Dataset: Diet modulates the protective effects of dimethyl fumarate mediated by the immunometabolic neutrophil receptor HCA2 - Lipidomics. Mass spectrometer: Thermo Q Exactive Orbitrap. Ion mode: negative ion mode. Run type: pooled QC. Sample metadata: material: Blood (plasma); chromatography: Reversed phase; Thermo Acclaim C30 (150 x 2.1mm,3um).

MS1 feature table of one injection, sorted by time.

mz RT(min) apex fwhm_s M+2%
1465.9693 36.16 1.1e5 11 -
1665.9576 36.16 1.0e5 8 -
1865.9448 36.16 5.2e4 14 -
750.4630 36.16 4.4e4 63 -
679.3977 36.16 4.0e4 51 -
1296.8080 36.68 6.2e4 13 -
1228.8185 36.68 5.6e4 9 -
503.8821 36.68 4.1e4 20 -
874.8647 36.73 5.7e5 10 -
942.8520 36.73 5.5e5 10 -
452.9229 36.73 5.4e5 9 -
1078.8268 36.73 5.3e5 9 -
1010.8396 36.73 5.3e5 9 -
1200.7856 36.73 5.1e5 9 -
534.9262 36.73 4.9e5 10 -
1146.8145 36.73 4.2e5 9 -
1268.7721 36.73 3.6e5 9 -
1214.8030 36.73 3.4e5 9 -
969.8376 36.73 3.3e5 9 -
1003.8316 36.73 3.3e5 10 -
962.8299 36.73 3.3e5 9 -
1336.7583 36.73 3.1e5 9 18
1350.7762 36.73 3.0e5 9 -
1071.8188 36.73 3.0e5 9 -
1098.8050 36.73 2.8e5 12 -
1404.7489 36.73 2.6e5 9 -
1105.8132 36.73 2.5e5 9 -
1282.7896 36.73 2.5e5 9 -
1418.7611 36.73 2.5e5 9 -
935.8442 36.73 2.5e5 9 -
894.8419 36.73 2.4e5 9 -
867.8568 36.73 2.4e5 9 -
799.8688 36.73 2.4e5 9 -
833.8626 36.73 2.4e5 9 -
826.8545 36.73 2.3e5 10 -
1030.8184 36.73 2.2e5 12 -
384.9352 36.73 2.1e5 10 -
765.8750 36.73 2.1e5 9 -
1173.8000 36.73 2.1e5 8 -
758.8669 36.73 2.0e5 9 -
1472.7371 36.73 2.0e5 9 -
731.8816 36.73 2.0e5 9 -
752.9048 36.73 2.0e5 9 -
1241.7860 36.73 1.9e5 8 -
1037.8265 36.73 1.9e5 9 -
466.9384 36.73 1.9e5 10 -
316.9475 36.73 1.8e5 13 -
1486.7500 36.73 1.8e5 10 -
901.8501 36.73 1.7e5 9 -
1275.7808 36.73 1.7e5 11 -
888.8808 36.73 1.6e5 10 -
684.9177 36.73 1.6e5 10 -
1309.7722 36.73 1.6e5 10 -
1207.7963 36.73 1.6e5 9 -
690.8797 36.73 1.6e5 9 -
1106.3122 36.73 1.5e5 10 -
1044.8353 36.73 1.5e5 10 -
1302.7651 36.73 1.5e5 9 -
383.9821 36.73 1.4e5 10 -
963.3299 36.73 1.4e5 12 -
1234.7787 36.73 1.4e5 10 -
1479.7395 36.73 1.4e5 15 -
1112.8233 36.73 1.4e5 9 -
1072.3199 36.73 1.4e5 12 -
532.0196 36.73 1.3e5 10 -
976.8459 36.73 1.3e5 9 -
458.0013 36.73 1.3e5 15 -
820.8935 36.73 1.2e5 24 -
616.9303 36.73 1.2e5 217 -
1024.8570 36.73 1.2e5 10 -
908.8586 36.73 1.2e5 10 -
956.8702 36.73 1.1e5 16 -
1554.7355 36.73 1.1e5 7 -
697.8870 36.73 1.1e5 9 -
1446.7428 36.73 9.9e4 8 -
548.9416 36.73 8.5e4 12 -
1092.8455 36.73 8.5e4 12 -
1371.7516 36.73 8.3e4 9 -
1622.7206 36.73 7.9e4 12 -
1160.8309 36.73 7.2e4 9 -
1038.8116 36.73 7.1e4 13 -
772.8826 36.73 6.9e4 12 -
1378.7532 36.73 6.7e4 11 -
740.8495 36.73 6.4e4 12 -
766.3765 36.73 5.8e4 10 -
1106.8032 36.73 5.6e4 14 -
902.3507 36.73 5.3e4 7 -
672.8609 36.73 5.2e4 17 -
840.8707 36.73 5.2e4 12 -
1765.9471 36.73 5.1e4 10 -
1432.7740 36.73 3.9e4 10 -
1358.7654 36.73 3.9e4 11 -
1476.7283 36.73 3.5e4 13 -
1608.7098 36.73 3.5e4 18 -
902.8380 36.79 9.5e4 16 -
968.8238 36.79 6.0e4 14 -
1036.8108 36.79 5.4e4 12 -
1356.7529 36.79 4.3e4 12 -
1104.7958 36.79 3.9e4 12 -
830.8387 36.81 2.6e5 4 -
762.8509 36.81 2.6e5 4 -
626.8755 36.81 2.4e5 4 -
694.8633 36.81 2.3e5 4 -
966.8134 36.81 1.2e5 4 -
912.8423 36.81 1.1e5 4 -
1034.8021 36.81 9.5e4 4 -
560.9036 36.81 8.4e4 10 -
850.9030 36.81 6.6e4 10 -
782.9155 36.81 5.9e4 12 -
900.8363 36.81 3.9e4 11 -
1170.7747 36.81 3.6e4 6 -
766.8618 36.84 1.3e5 13 -
834.8493 36.84 1.1e5 15 -
698.8741 36.84 1.0e5 15 -
630.8869 36.84 8.5e4 13 -
970.8274 36.84 7.5e4 15 -
712.8910 36.84 5.7e4 7 -
780.8784 36.84 5.5e4 7 -
848.8667 36.84 5.5e4 15 -
916.8533 36.84 4.5e4 7 -
808.8456 36.84 4.4e4 4 -
751.9214 36.84 4.3e4 8 -
984.8426 36.86 5.0e4 15 -
887.8972 36.86 5.0e4 10 -
683.9342 36.86 5.0e4 8 -
1023.8719 36.86 4.6e4 4 -
547.9592 36.86 4.0e4 17 -
615.9466 36.86 3.6e4 12 -
955.8851 36.86 3.4e4 10 -
1091.8591 36.86 3.4e4 7 -
650.8717 36.91 4.2e4 19 -
718.8592 36.91 4.1e4 12 -
786.8475 36.93 4.2e4 9 -
500.7861 36.95 5.3e5 11 -
469.7824 36.95 4.0e5 6 -
514.8014 36.95 3.9e5 11 -
483.7982 36.95 3.7e5 6 -
343.9962 36.95 3.4e5 36 -
352.8542 36.95 3.3e5 6 -
674.7271 36.95 2.7e5 11 -
366.8698 36.95 2.2e5 6 -
688.7426 36.95 2.0e5 11 -
502.7810 36.95 1.8e5 11 -
660.7113 36.95 1.5e5 11 -
497.8140 36.95 1.5e5 11 -
553.8051 36.95 1.2e5 11 -
465.7880 36.95 1.0e5 9 -
413.7926 36.95 1.0e5 11 -
670.7342 36.95 9.5e4 14 -
479.8038 36.95 8.3e4 8 -
656.7181 36.95 7.9e4 14 -
481.8030 36.95 7.3e4 11 -
420.8422 36.95 7.0e4 9 -
557.8001 36.95 6.7e4 11 -
543.7838 36.95 6.1e4 11 -
684.7502 36.95 5.4e4 14 -
434.8578 36.95 4.4e4 11 -
469.7846 37.12 3.9e4 10 -
469.7832 37.47 2.7e5 8 -
483.7992 37.47 2.3e5 8 -
498.7868 37.47 1.6e5 7 -
352.8551 37.47 1.4e5 7 -
512.8021 37.47 1.4e5 7 -
500.7869 37.47 1.2e5 7 -
465.7889 37.47 1.2e5 8 -
366.8707 37.47 1.1e5 8 -
656.7187 37.47 8.8e4 8 -
479.8047 37.47 8.2e4 8 -
380.8866 37.47 3.9e4 10 -
